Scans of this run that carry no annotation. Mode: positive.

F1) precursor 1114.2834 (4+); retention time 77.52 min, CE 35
strong (>30%): 393.1298 649.3790 1038.6973 1104.6410

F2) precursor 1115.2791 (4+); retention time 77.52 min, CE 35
strong (>30%): 1076.3673 1080.8423 1391.6049
medium (5-30%): 1039.3644 1077.0430 1081.6478 1164.2406 1170.9222 1191.7356 1281.3757 1325.8363 1326.5948 1342.0909 1385.9171 1392.8722 1431.1228 1441.0817 1611.2765

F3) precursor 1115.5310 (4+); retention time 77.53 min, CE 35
strong (>30%): 1077.1665 1080.9534 1081.6768 1391.8309 1392.6583 1441.9318
medium (5-30%): 1039.6240 1044.6934 1076.4171 1191.7719 1249.3773 1281.5645 1282.5801 1326.0739 1342.9437 1385.9650 1441.0964 1648.3632

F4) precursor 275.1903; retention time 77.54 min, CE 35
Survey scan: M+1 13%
strong (>30%): 144.9661 162.9235 257.1302
weak (<5%): 131.0510

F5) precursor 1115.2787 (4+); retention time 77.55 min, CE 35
strong (>30%): 1076.6689 1080.9951 1326.3153 1342.4049 1385.6420 1391.7506
medium (5-30%): 1077.4541 1191.6423 1213.8794 1242.8723 1248.8813 1249.6583 1336.4893 1373.2731 1430.3855 1440.9352 1504.6665 1755.4456

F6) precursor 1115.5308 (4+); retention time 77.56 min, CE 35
strong (>30%): 1076.6042 1081.2500 1392.1388
medium (5-30%): 1039.7556 1077.3414 1082.3135 1170.8149 1191.6904 1249.0854 1281.8698 1316.4668 1342.2429 1385.9545 1430.2758 1431.0172 1440.6293 1441.2747 1754.7687

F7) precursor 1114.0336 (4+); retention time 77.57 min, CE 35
strong (>30%): 1085.5011 1087.2036 1088.8328 1098.8171
medium (5-30%): 759.4918 847.3938 1102.5066

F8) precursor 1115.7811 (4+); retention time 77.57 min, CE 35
strong (>30%): 1076.5305 1077.1512 1080.8906 1081.5725 1391.8036 1392.6152
medium (5-30%): 1039.7747 1044.5195 1077.9727 1191.9331 1282.4868 1326.7338 1343.0942 1385.7411 1386.4873 1441.0179 1441.7756 1755.0629

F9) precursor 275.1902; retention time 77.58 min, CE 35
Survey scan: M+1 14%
strong (>30%): 144.9730 162.9461 257.1442
weak (<5%): 131.0546

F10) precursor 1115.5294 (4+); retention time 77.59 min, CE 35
strong (>30%): 1076.7351 1081.1898 1391.5885 1392.2046 1441.0325
medium (5-30%): 1039.9738 1044.2454 1077.6268 1164.3501 1191.3580 1248.7207 1281.9070 1326.8645 1342.2430 1385.9158 1435.4265 1698.4105 1754.7820

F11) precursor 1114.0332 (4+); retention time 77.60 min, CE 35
strong (>30%): 603.4408 673.5270 733.3150 843.9554 981.2697 1039.7844 1095.3004 1236.8040

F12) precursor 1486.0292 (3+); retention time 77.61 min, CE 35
strong (>30%): 808.7145 1258.5730 1358.9613 1382.8545 1391.0852 1434.2607 1440.2772 1440.8969 1467.8146 1697.0229 1754.4017 1871.9382 1930.1644
medium (5-30%): 785.6637 813.0459 1070.0289 1122.0000 1828.7960

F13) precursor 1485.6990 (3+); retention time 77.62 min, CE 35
strong (>30%): 1433.2189 1439.9469 1701.8287 1827.9602

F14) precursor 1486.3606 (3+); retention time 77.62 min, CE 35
strong (>30%): 1440.9072
medium (5-30%): 1391.4712 1392.3634 1430.0562 1434.8792 1441.9972 1595.6926 1697.8490 1754.1613 1754.9457 1828.6418 1872.5555
weak (<5%): 1372.8397 1461.8976 1468.4667 1546.2195 1611.1991 1858.1293

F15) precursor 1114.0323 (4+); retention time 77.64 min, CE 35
strong (>30%): 997.7485 1091.7212 1098.0447
medium (5-30%): 435.0280 981.3866 999.5485 1069.4117 1095.4780

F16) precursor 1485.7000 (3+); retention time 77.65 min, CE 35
strong (>30%): 956.5651 1245.2148 1391.0814 1440.3029 1456.7393 1467.8730

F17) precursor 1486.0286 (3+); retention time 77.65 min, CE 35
strong (>30%): 1381.7555 1440.6210
medium (5-30%): 1052.4445 1373.2686 1391.2654 1391.8789 1392.7920 1399.3484 1429.8275 1431.6985 1434.0859 1554.0239 1611.2896 1697.2076 1754.5033 1822.8473 1828.1715 1872.8875

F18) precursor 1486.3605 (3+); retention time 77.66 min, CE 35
strong (>30%): 1391.3102 1440.7229
medium (5-30%): 913.5068 1391.9867 1425.3521 1430.3470 1431.3148 1438.0375 1441.7228 1554.4753 1646.1014 1647.2069 1647.9103 1697.4651 1754.4830 1828.3717 1871.7556 1872.6653

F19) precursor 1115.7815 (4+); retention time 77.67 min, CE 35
strong (>30%): 1076.8735 1081.3409 1391.9244 1441.2999
medium (5-30%): 1039.6003 1044.4674 1082.4453 1171.2317 1192.3108 1281.7640 1326.6139 1342.5320 1386.1947 1392.7102 1430.8807 1442.0206 1698.2250 1754.8754

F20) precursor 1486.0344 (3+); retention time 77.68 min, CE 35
strong (>30%): 1391.1104 1440.3744 1754.1232 1828.5032
medium (5-30%): 763.3688 781.3079 1364.2067 1381.8778 1394.5386 1429.9171 1434.3579 1441.0546 1461.1631 1463.0294 1504.1141 1647.9705 1696.8854 1872.6261

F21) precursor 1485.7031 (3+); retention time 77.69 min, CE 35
strong (>30%): 1462.5801 1871.9647
medium (5-30%): 1236.8579 1316.1106 1467.0562

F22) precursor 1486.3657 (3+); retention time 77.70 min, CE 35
strong (>30%): 1440.9420
medium (5-30%): 1317.2211 1372.8708 1391.2581 1392.5637 1430.1525 1434.8251 1468.3821 1504.7562 1611.1658 1648.2946 1754.5494 1829.0642 1873.1212
weak (<5%): 1027.8013 1315.9570 1425.7852 1828.2511

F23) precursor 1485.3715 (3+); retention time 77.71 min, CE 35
strong (>30%): 644.7145 1206.1906 1253.3271 1387.9980
medium (5-30%): 1441.1294

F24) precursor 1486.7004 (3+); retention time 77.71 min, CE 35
strong (>30%): 1391.4954 1440.8442
medium (5-30%): 1373.2231 1429.8868 1430.5986 1595.5824 1612.0294 1647.4299 1697.1779 1754.1569 1754.8702 1828.6449 1872.6575 1921.5676
weak (<5%): 1316.3099 1342.4891 1596.8990 1827.6082

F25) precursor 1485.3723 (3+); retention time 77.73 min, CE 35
strong (>30%): 1214.7139 1337.0925 1466.7703

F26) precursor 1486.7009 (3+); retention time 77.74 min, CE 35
strong (>30%): 1440.8168
medium (5-30%): 1315.9631 1342.2625 1391.5784 1430.0541 1430.9697 1434.9554 1441.8541 1647.5951 1697.2592 1754.5599 1755.3549 1828.1840 1829.0883 1872.3556 1873.0760
weak (<5%): 1373.6868 1594.8356

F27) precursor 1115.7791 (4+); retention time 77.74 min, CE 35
strong (>30%): 1076.9204 1081.3774 1391.8380
medium (5-30%): 1039.7727 1044.2969 1078.0193 1191.3738 1192.5997 1243.4802 1281.9846 1326.5149 1386.5208 1392.5491 1430.8270 1440.7961 1441.5819 1754.8132 1829.0074

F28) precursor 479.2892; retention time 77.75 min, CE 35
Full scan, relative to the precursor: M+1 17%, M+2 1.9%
strong (>30%): 337.2673
medium (5-30%): 461.2284
weak (<5%): 338.3012

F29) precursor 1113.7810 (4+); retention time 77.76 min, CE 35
strong (>30%): 435.0883 640.1685 649.4632 692.3381 816.1213 886.0222 969.7576 1056.9573 1070.1401 1091.5900 1095.7103 1098.7025 1252.6211

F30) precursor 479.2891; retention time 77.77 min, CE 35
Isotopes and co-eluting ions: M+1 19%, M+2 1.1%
strong (>30%): 337.3184
weak (<5%): 461.2206

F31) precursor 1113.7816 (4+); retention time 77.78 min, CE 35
strong (>30%): 474.7791 543.1831 999.4728 1013.9272 1473.7103

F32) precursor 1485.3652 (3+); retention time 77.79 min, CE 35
strong (>30%): 805.6736 933.7883 1467.5758 1762.3566

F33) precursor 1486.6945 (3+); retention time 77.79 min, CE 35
strong (>30%): 1440.8308
medium (5-30%): 1391.2704 1430.3967 1434.8367 1441.8167 1611.2231 1647.9679 1697.5186 1754.9120 1828.3959 1872.3030
weak (<5%): 1316.3472 1376.0046 1382.4502 1391.8959 1431.6522 1647.1708 1752.8856

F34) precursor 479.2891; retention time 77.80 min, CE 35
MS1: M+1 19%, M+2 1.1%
strong (>30%): 337.3315 338.3527
weak (<5%): 461.2968 462.3415

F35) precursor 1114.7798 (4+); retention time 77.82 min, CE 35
strong (>30%): 574.9763 751.4570 827.6498 996.4285 1084.8010 1169.7590 1191.2693 1281.0403 1281.6597 1379.5824 1386.6056 1391.7980 1529.9338
medium (5-30%): 999.2771 1441.2743

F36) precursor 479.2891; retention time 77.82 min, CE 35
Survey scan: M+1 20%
strong (>30%): 337.2944
weak (<5%): 461.2317

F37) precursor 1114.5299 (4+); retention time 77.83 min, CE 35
strong (>30%): 517.3960 522.5458 772.0591 788.6522 813.5238 833.4540 985.6351 1013.7711 1080.0902 1169.5426 1179.1917 1282.6931 1320.9664 1610.8491 1753.4237
medium (5-30%): 1007.1943 1057.6101

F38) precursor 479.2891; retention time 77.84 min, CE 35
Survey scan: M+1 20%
strong (>30%): 337.2966 338.3241
weak (<5%): 461.2791 462.3598

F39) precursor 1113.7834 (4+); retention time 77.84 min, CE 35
strong (>30%): 865.6824 880.9559 947.5027 1031.0360 1070.7825

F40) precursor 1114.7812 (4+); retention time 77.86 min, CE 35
strong (>30%): 1043.8584 1068.7441 1071.9989 1076.3027 1080.9341 1096.1462 1218.6206 1325.9503 1391.5793 1430.0497 1440.7108 1561.2964 1828.3562
medium (5-30%): 1171.6926 1385.4176 1554.8011 1638.0763 1754.7367

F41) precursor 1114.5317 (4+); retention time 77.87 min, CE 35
strong (>30%): 852.1674 1043.0752 1052.6606 1067.9188 1076.4043 1096.5352 1104.9686 1190.4231 1638.3329 1696.4823
medium (5-30%): 598.5437 631.5978 981.5023 1596.5868

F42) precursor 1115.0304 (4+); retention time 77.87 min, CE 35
strong (>30%): 1076.3455 1080.8245 1242.8483 1281.9712 1391.3207 1440.8280
medium (5-30%): 934.4312 1044.8936 1079.0477 1081.6348 1190.7273 1248.6807 1271.0386 1277.9071 1356.3129 1385.7466 1392.2025 1829.2592

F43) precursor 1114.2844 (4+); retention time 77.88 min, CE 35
strong (>30%): 911.6464 935.9943 1042.2002 1070.9513 1133.4998 1459.4863 1870.9539
medium (5-30%): 753.8621 833.5247 986.6741 1012.1274 1030.4452 1095.9114 1268.4302 1441.0568 1695.2975

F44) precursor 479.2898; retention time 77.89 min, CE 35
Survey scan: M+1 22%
strong (>30%): 337.3230
medium (5-30%): 338.2924
weak (<5%): 461.2515

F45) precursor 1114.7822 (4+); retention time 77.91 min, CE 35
strong (>30%): 1080.5704 1390.9103
medium (5-30%): 1043.8125 1044.6384 1076.3864 1077.7078 1096.2888 1164.1570 1190.5361 1191.4414 1213.0850 1319.7731 1325.8188 1373.0078 1384.8330 1385.9263 1440.6410 1610.8593

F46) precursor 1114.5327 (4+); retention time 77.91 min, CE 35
strong (>30%): 1039.5625 1075.7903 1319.4144 1341.9438 1343.0138 1390.6136 1439.5846 1440.6691
medium (5-30%): 896.0631 999.4978 1036.4232 1095.3708 1191.1111 1212.5856 1219.2573 1366.3715 1372.2406 1520.7787

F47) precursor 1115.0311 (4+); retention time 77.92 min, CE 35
strong (>30%): 1080.7568 1391.3364 1440.8235
medium (5-30%): 1039.5234 1043.8728 1076.1907 1081.4636 1164.0096 1191.3195 1242.6891 1325.7194 1342.1278 1382.0104 1385.7474 1430.4159 1647.1234 1697.1405 1754.6910

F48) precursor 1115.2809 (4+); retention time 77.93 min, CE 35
strong (>30%): 1076.4458 1081.0060 1391.5267 1392.1564
medium (5-30%): 1039.5758 1044.0256 1191.3558 1281.5419 1316.4197 1326.0696 1373.4521 1385.8575 1430.6893 1440.6637 1441.4446 1647.5952 1754.5944 1828.8627

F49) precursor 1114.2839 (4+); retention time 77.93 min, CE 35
strong (>30%): 479.1399 1043.2715 1049.6003 1077.7977 1080.0632 1096.6101 1102.1200 1264.7634 1280.3083 1319.7196 1384.7198 1391.2729 1503.3322 1515.4850 1753.4862 1870.4567
medium (5-30%): 647.2498 978.7129

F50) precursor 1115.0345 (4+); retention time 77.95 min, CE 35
strong (>30%): 1039.2244 1076.3503 1080.7903 1391.1848 1440.5250
medium (5-30%): 1043.5121 1081.6470 1163.5752 1248.3872 1325.8752 1385.0231 1391.8339 1421.8456 1441.1573 1504.3976 1611.2411 1647.6067 1754.2250

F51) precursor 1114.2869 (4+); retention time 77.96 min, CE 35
strong (>30%): 749.4443 1029.9327 1075.6855 1080.0533 1131.0804 1157.1176 1390.5618 1429.5652 1827.6573
medium (5-30%): 813.3899 947.3683 1043.6364 1068.5715 1264.8794 1381.3499 1637.1820 1646.5911 1744.3928

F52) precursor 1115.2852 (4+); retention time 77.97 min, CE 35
strong (>30%): 1076.4722 1080.9912 1391.8529 1440.9601
medium (5-30%): 1077.5461 1191.0996 1219.5012 1248.9390 1281.6572 1288.4347 1326.1058 1342.0974 1373.7709 1385.7714 1391.1219 1430.4482 1611.7750 1647.8324

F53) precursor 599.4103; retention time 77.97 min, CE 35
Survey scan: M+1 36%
strong (>30%): 221.1143 391.4044 507.4518 581.5349
medium (5-30%): 203.1209 207.0903 209.1745 211.1491 247.1595 287.2781 299.2743 365.3373 419.3987 427.3612 441.3642 525.4250 543.4355 563.5964

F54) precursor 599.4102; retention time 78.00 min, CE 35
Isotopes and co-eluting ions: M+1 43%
strong (>30%): 221.1745 391.3500 507.3654 581.5404
medium (5-30%): 203.0809 207.1315 247.2172 287.2823 299.1995 365.3414 373.3934 419.4480 427.3793 441.4825 453.3807 525.5303 563.5130
weak (<5%): 543.4520

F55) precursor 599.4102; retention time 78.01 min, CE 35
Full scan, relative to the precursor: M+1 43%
strong (>30%): 221.1118 391.3185 507.3610 581.4767
medium (5-30%): 203.1862 207.0621 209.1684 222.1775 247.2428 299.2715 365.3604 392.3126 419.3666 427.4410 508.4789 525.3749 563.4856 582.4902

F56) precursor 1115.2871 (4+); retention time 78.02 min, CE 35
strong (>30%): 1076.3551 1080.6145 1081.2451 1213.7384 1391.8260
medium (5-30%): 1044.3875 1077.3784 1164.2859 1191.1140 1281.4021 1326.2415 1385.7772 1440.6327 1441.4010 1611.3937 1647.8646 1754.8656 1828.7976

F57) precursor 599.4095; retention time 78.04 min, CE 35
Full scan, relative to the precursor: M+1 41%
strong (>30%): 221.1204 391.3076 507.4081 581.4814
medium (5-30%): 203.1007 207.2531 247.2468 299.2988 365.4034 419.3794 427.4675 441.5137 525.4833 543.4818 563.4506
weak (<5%): 183.1530 209.1821 373.3873

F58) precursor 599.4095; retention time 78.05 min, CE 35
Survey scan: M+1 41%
strong (>30%): 221.1158 391.3275 507.4515 581.4263
medium (5-30%): 203.1452 207.1366 222.1733 247.1895 299.2671 365.3419 392.4702 419.3772 427.3470 508.4785 525.5020 543.4423 563.4760 582.5610

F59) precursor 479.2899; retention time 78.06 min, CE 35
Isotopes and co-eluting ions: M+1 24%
strong (>30%): 338.3217 339.3288
medium (5-30%): 337.3020 462.2906 463.3167

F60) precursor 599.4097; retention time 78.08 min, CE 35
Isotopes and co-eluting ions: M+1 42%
strong (>30%): 221.0722 391.2792 507.3454 581.4874
medium (5-30%): 203.1305 207.0734 209.1870 222.1698 247.0999 299.2593 365.3831 373.2779 419.3771 427.3902 508.4760 543.4243 563.4846 582.5381

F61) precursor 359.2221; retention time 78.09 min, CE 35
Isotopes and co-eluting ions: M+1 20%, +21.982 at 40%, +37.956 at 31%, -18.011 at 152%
strong (>30%): 259.2289 323.2619
medium (5-30%): 137.1063 149.1403 161.0142 175.1902 177.0476 189.1122 191.1336 204.8234 207.0596 235.1906 245.2383 257.1971 285.1720 303.1853 313.2325 314.9619

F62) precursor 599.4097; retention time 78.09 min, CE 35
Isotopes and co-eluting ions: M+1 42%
strong (>30%): 221.0829 222.0948 392.3719 508.4303 582.5131 583.4774
medium (5-30%): 203.1818 223.0723 299.2620 366.3839 391.3162 393.3475 420.3806 428.4077 429.3713 507.6027 509.4686 564.4724

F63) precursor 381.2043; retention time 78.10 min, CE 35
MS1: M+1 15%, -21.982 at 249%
strong (>30%): 363.2082
medium (5-30%): 245.1768 297.2294 323.1754 337.1776
weak (<5%): 173.0620 175.0762 189.0505 197.2221 249.0646 263.7401 281.2274 309.2283 318.7080 345.3395 353.3115 354.3037 365.7785

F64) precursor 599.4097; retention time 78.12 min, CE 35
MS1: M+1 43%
strong (>30%): 221.1158 222.1384 391.3073 392.3497 508.3765 582.4908 583.5026
medium (5-30%): 203.1085 223.1743 366.3777 393.2978 419.3152 420.3375 428.4037 507.4284 509.4443 526.3043 564.4556

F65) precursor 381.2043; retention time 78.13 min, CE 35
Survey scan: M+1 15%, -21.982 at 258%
strong (>30%): 363.3262
medium (5-30%): 162.1102 172.9657 245.1859 323.2583 353.2615 362.2923 371.2934
weak (<5%): 160.9981 209.2624 228.9699 243.9966 263.2668 297.3196 312.2831 313.2631 332.8030 371.9085

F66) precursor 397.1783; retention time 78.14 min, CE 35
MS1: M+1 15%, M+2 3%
strong (>30%): 379.3082
medium (5-30%): 257.2911 339.2939 343.2314 378.2214 388.1359
weak (<5%): 137.1719 229.0943 237.2377 299.2258 300.9695 303.2459 319.2480 360.2710 361.4344 367.1903 369.2216 382.0183

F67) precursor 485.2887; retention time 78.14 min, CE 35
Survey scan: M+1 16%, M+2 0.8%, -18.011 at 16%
strong (>30%): 177.1959 283.3448 393.3704 402.0515 416.8457 427.4321 429.4245 449.9052 467.1677
medium (5-30%): 169.0511 171.1309 240.8322 295.1827 342.2427 407.4404 441.4594

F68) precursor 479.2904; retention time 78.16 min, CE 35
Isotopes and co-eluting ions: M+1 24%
strong (>30%): 337.2968
medium (5-30%): 461.2099

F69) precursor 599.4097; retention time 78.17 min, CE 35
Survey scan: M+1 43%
strong (>30%): 221.1234 222.2001 392.3322 508.4296 582.4764 583.4761
medium (5-30%): 203.1606 223.2029 247.1339 299.2207 300.3348 391.3326 393.4372 420.3872 421.4603 428.4825 509.4470 564.5532

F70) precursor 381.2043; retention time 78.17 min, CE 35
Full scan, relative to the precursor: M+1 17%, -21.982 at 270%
strong (>30%): 245.2288 363.3472
medium (5-30%): 297.2486 320.8843 323.1794 345.4081 357.9578 371.3047
weak (<5%): 119.0246 173.2029 209.1738 219.1201 238.8467 243.1468 259.1746 265.2734 366.3900 372.1570

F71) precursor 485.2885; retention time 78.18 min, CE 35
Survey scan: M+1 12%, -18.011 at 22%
strong (>30%): 177.0745 366.1915 387.3575 466.6779 467.4431
medium (5-30%): 257.1903 327.3833 336.3445 368.9205 373.2327 380.0459 397.2509 402.1220 412.1828 425.3286 449.5085

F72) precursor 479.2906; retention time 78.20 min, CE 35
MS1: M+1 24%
strong (>30%): 337.2973
weak (<5%): 338.4177 461.3172

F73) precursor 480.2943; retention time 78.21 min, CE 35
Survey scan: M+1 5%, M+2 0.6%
strong (>30%): 337.3069 338.3034
medium (5-30%): 461.3308 462.3420

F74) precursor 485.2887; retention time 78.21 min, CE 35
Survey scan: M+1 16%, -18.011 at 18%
strong (>30%): 167.0450 229.1399 280.9705 345.6795 368.0040 383.7191 439.3537 467.5464
medium (5-30%): 466.5019 476.4302

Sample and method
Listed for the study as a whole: Petroselinum crispum, blank sample
Acquired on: LTQ-FT (Thermo Fisher Scientific)
Run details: cultivar: Paramount; organism: Petroselinum crispum; treatment: cultivation shelf grown, 15N labeled; tissue: shoot
Study: LC-MS analysis of parsley
